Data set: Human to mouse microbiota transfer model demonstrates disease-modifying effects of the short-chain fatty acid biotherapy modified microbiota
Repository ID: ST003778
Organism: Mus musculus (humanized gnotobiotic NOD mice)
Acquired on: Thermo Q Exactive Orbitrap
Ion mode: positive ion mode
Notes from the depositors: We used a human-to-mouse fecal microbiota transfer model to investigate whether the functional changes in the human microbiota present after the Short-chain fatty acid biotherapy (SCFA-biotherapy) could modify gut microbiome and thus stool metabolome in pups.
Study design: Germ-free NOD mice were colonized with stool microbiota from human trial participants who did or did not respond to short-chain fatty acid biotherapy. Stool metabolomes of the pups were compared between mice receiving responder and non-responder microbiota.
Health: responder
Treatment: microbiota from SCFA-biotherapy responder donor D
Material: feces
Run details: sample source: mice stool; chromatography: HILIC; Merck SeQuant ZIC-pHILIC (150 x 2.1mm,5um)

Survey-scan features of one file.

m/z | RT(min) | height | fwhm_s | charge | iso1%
423.225 | 14.27 | 1.1e6 | 20 | - | -
154.098 | 14.29 | 2.1e6 | 21 | - | -
270.154 | 14.29 | 1.5e6 | 18 | - | -
490.217 | 14.29 | 1.0e6 | 9 | - | -
174.088 | 14.30 | 3.7e6 | 19 | - | -
379.183 | 14.30 | 3.0e6 | 18 | - | -
233.114 | 14.30 | 2.2e6 | 23 | - | -
394.210 | 14.30 | 1.7e6 | 14 | - | -
403.135 | 14.30 | 1.4e6 | 16 | - | -
228.051 | 14.32 | 2.9e6 | 25 | - | -
386.193 | 14.32 | 1.3e6 | 14 | - | -
348.145 | 14.33 | 3.3e6 | 26 | - | -
302.170 | 14.33 | 2.9e6 | 22 | - | -
266.124 | 14.33 | 2.4e6 | 56 | - | -
327.192 | 14.33 | 1.1e6 | 16 | - | -
311.160 | 14.35 | 3.7e6 | 17 | 1 | 19
278.150 | 14.35 | 2.7e6 | 21 | - | -
88.039 | 14.36 | 1.4e6 | 16 | - | -
252.108 | 14.38 | 5.1e6 | 44 | - | -
264.072 | 14.38 | 3.4e6 | 20 | - | -
202.072 | 14.38 | 2.2e6 | 46 | - | -
492.185 | 14.38 | 1.9e6 | 16 | - | -
277.148 | 14.38 | 1.8e6 | 8 | - | -
333.165 | 14.38 | 1.3e6 | 17 | - | -
255.098 | 14.38 | 1.0e6 | 22 | - | -
203.140 | 14.39 | 5.5e6 | 20 | - | -
172.061 | 14.39 | 4.3e6 | 17 | - | -
308.154 | 14.39 | 3.0e6 | 17 | 1 | 19
273.108 | 14.39 | 2.5e6 | 27 | - | -
240.143 | 14.39 | 1.7e6 | 12 | - | -
130.098 | 14.39 | 1.6e6 | 78 | - | -
287.172 | 14.39 | 1.4e6 | 12 | - | -
370.172 | 14.39 | 1.1e6 | 26 | - | -
332.161 | 14.41 | 3.3e6 | 15 | - | -
279.156 | 14.41 | 3.2e6 | 16 | - | -
164.092 | 14.41 | 2.7e6 | 27 | - | -
330.104 | 14.41 | 2.4e6 | 17 | - | -
259.082 | 14.41 | 1.1e6 | 26 | - | -
466.231 | 14.42 | 1.7e6 | 12 | - | -
371.181 | 14.42 | 1.2e6 | 37 | - | -
